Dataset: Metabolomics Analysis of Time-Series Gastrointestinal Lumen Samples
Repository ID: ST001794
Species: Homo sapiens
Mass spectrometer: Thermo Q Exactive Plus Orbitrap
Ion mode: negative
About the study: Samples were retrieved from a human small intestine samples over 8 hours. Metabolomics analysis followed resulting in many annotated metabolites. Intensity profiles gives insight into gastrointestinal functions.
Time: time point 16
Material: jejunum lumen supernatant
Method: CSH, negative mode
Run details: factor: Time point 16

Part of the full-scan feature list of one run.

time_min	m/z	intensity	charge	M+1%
8.23	507.373	1.5e5	-	-
8.23	114.935	1.1e5	-	-
8.24	137.026	2.0e5	-	-
8.24	141.009	1.7e5	-	-
8.24	777.591	1.7e5	-	-
8.24	176.982	1.6e5	-	-
8.24	705.551	1.0e5	-	-
8.24	212.048	1.5e5	-	-
8.24	174.991	1.0e5	-	-
8.25	118.028	2.1e5	-	-
8.25	445.353	1.2e5	-	-
8.26	508.935	1.2e5	-	-
8.26	233.923	1.4e5	-	-
8.27	445.220	2.5e5	-	-
8.27	212.044	1.3e5	-	-
8.28	256.082	1.3e5	-	-
8.28	322.893	1.0e5	-	-
8.29	292.945	1.2e5	-	-
8.31	344.978	1.4e5	-	-
8.31	463.011	1.3e5	-	-
8.31	316.983	1.2e5	-	-
8.33	155.945	1.4e5	-	-
8.33	248.996	1.2e5	-	-
8.33	213.015	1.1e5	-	-
8.33	213.022	1.4e5	-	-
8.33	215.081	1.1e5	-	-
8.34	300.009	1.3e5	-	-
8.34	685.609	1.1e5	-	-
8.35	212.014	8.8e5	-	-
8.35	227.201	1.0e5	-	-
8.36	137.026	2.0e5	-	-
8.37	412.916	1.4e5	-	-
8.38	232.978	1.5e5	-	-
8.38	374.893	1.1e5	-	-
8.39	684.605	2.2e5	-	-
8.39	404.951	1.2e5	-	-
8.39	379.267	1.1e5	-	-
8.39	224.022	1.1e5	-	-
8.40	212.099	2.3e5	-	-
8.41	420.322	1.1e5	-	-
8.43	115.919	1.6e5	-	-
8.43	141.009	1.8e5	-	-
8.43	394.287	9.8e4	-	-
8.46	137.026	2.4e5	-	-
8.46	234.920	2.4e5	-	-
8.46	212.096	2.3e5	-	-
8.46	507.374	2.0e5	-	-
8.48	212.926	2.8e5	-	-
8.48	344.929	2.0e5	-	-
8.48	508.935	1.3e5	-	-
8.48	263.012	1.1e5	-	-
8.49	383.174	1.3e5	-	-
8.51	176.982	1.5e5	-	-
8.51	248.996	1.1e5	-	-
8.51	379.267	1.3e5	-	-
8.52	291.043	1.7e5	-	-
8.53	486.899	1.6e5	-	-
8.53	214.065	1.4e5	-	-
8.53	146.023	1.3e5	-	-
8.53	215.081	1.1e5	-	-
8.54	135.034	2.7e5	-	-
8.56	146.964	1.1e5	-	-
8.56	212.048	1.8e5	-	-
8.60	138.018	9.1e4	-	-
8.60	212.134	6.0e5	-	-
8.62	213.089	1.8e5	-	-
8.62	370.867	1.2e5	-	-
8.63	139.005	4.0e5	-	-
8.63	212.045	1.6e5	-	-
8.63	213.019	1.5e5	-	-
8.64	777.591	1.8e5	-	-
8.64	215.081	9.2e4	-	-
8.65	212.927	3.1e5	-	-
8.65	211.225	2.9e5	-	-
8.65	135.034	2.7e5	-	-
8.66	297.997	1.2e5	-	-
8.66	137.026	2.5e5	-	-
8.66	507.372	1.9e5	-	-
8.66	352.977	1.2e5	-	-
8.68	344.134	2.3e5	-	-
8.69	141.046	2.0e5	-	-
8.69	192.957	1.3e5	-	-
8.69	334.106	1.2e5	-	-
8.69	148.112	1.8e5	-	-
8.69	212.048	1.5e5	-	-
8.69	450.314	1.3e5	-	-
8.69	591.607	1.2e5	-	-
8.70	140.984	2.1e5	-	-
8.70	212.099	2.0e5	-	-
8.70	297.152	1.2e5	-	-
8.70	619.460	3.1e5	-	-
8.70	747.606	1.8e5	-	-
8.70	795.592	1.1e5	-	-
8.71	298.129	2.3e5	-	-
8.71	426.981	1.3e5	-	-
8.73	220.995	2.1e5	-	-
8.73	620.462	1.5e5	-	-
8.73	129.091	1.1e5	-	-
8.74	146.023	1.3e5	-	-
8.75	115.919	1.6e5	-	-
8.75	300.008	1.1e5	-	-
8.75	135.034	2.5e5	-	-
8.76	483.326	1.5e5	-	-
8.77	118.028	2.1e5	-	-
8.77	137.026	1.9e5	-	-
8.78	121.028	1.3e5	-	-
8.78	143.990	1.2e5	-	-
8.79	201.024	2.3e5	-	-
8.80	810.647	4.4e5	-	-
8.80	212.927	3.3e5	-	-
8.80	211.226	3.1e5	-	-
8.80	749.623	2.7e5	-	-
8.80	239.095	1.6e5	-	-
8.80	820.641	1.5e5	-	-
8.80	482.331	1.4e5	-	-
8.80	214.080	8.7e5	1	8
8.80	809.644	5.3e5	-	-
8.80	785.600	3.2e5	-	-
8.80	137.026	2.0e5	-	-
8.80	522.999	1.3e5	-	-
8.80	217.038	1.2e5	-	-
8.81	141.047	2.1e5	-	-
8.81	213.136	1.7e5	-	-
8.81	394.287	1.1e5	-	-
8.82	181.008	1.4e5	-	-
8.83	786.603	2.7e5	1	53
8.83	344.978	2.0e5	-	-
8.83	370.243	1.3e5	-	-
8.83	140.985	2.4e5	-	-
8.83	750.626	1.3e5	-	-
8.83	211.066	1.0e5	-	-
8.84	118.028	2.0e5	-	-
8.84	325.183	1.9e5	-	-
8.84	220.019	1.6e5	-	-
8.84	795.628	1.6e5	-	-
8.85	434.337	1.9e5	-	-
8.88	137.026	2.4e5	-	-
8.88	220.959	1.1e5	-	-
8.88	262.975	1.1e5	-	-
8.89	426.932	1.9e5	-	-
8.89	227.201	1.1e5	-	-
8.90	213.132	1.4e5	-	-
8.91	141.022	1.9e5	-	-
8.91	212.103	1.6e5	-	-
8.91	418.912	1.4e5	-	-
8.91	256.956	1.2e5	-	-
8.92	140.985	2.1e5	-	-
8.92	440.948	1.7e5	-	-
8.92	213.022	1.6e5	-	-
8.92	383.174	1.1e5	-	-
8.93	156.942	1.3e5	-	-
8.93	705.551	1.3e5	-	-
8.93	414.886	1.2e5	-	-
8.93	116.971	2.7e5	-	-
8.93	278.938	1.2e5	-	-
8.94	135.034	2.3e5	-	-
8.96	137.026	1.9e5	-	-
8.96	155.945	1.7e5	-	-
8.97	118.968	1.7e5	-	-
8.97	404.950	1.2e5	-	-
8.98	138.018	1.1e5	-	-
8.98	135.034	2.3e5	-	-
8.98	199.169	1.2e5	-	-
8.99	348.965	1.2e5	-	-
9.00	463.011	1.5e5	-	-
9.01	450.313	1.2e5	-	-
9.02	394.262	1.2e5	-	-
9.02	292.945	1.1e5	-	-
9.03	220.019	1.1e5	-	-
9.03	370.867	1.2e5	-	-
9.06	577.413	1.3e5	-	-
9.07	288.030	2.1e5	-	-
9.07	240.944	1.8e5	-	-
9.07	217.038	1.4e5	-	-
9.08	278.938	1.1e5	-	-
9.09	316.103	2.2e5	-	-
9.09	494.920	1.1e5	-	-
9.09	154.995	1.1e5	-	-
9.09	465.324	9.9e4	-	-
9.09	174.991	9.3e4	-	-
9.10	316.983	1.6e5	-	-
9.11	212.055	4.3e5	-	-
9.11	362.981	1.2e5	-	-
9.11	218.962	1.2e5	-	-
9.11	279.232	1.3e5	-	-
9.11	420.322	1.2e5	-	-
9.13	141.047	2.3e5	-	-
9.14	212.042	9.6e4	-	-
9.14	619.460	1.5e5	1	43
9.15	212.099	2.0e5	-	-
9.15	231.978	1.2e5	-	-
9.15	137.026	2.8e5	-	-
9.15	374.893	1.2e5	-	-
9.17	212.051	2.5e5	-	-
9.17	388.028	1.1e5	-	-
9.18	507.374	1.5e5	-	-
9.19	135.034	2.6e5	-	-
9.19	215.081	1.1e5	-	-
9.19	777.590	1.8e5	-	-
9.19	284.267	1.5e5	-	-
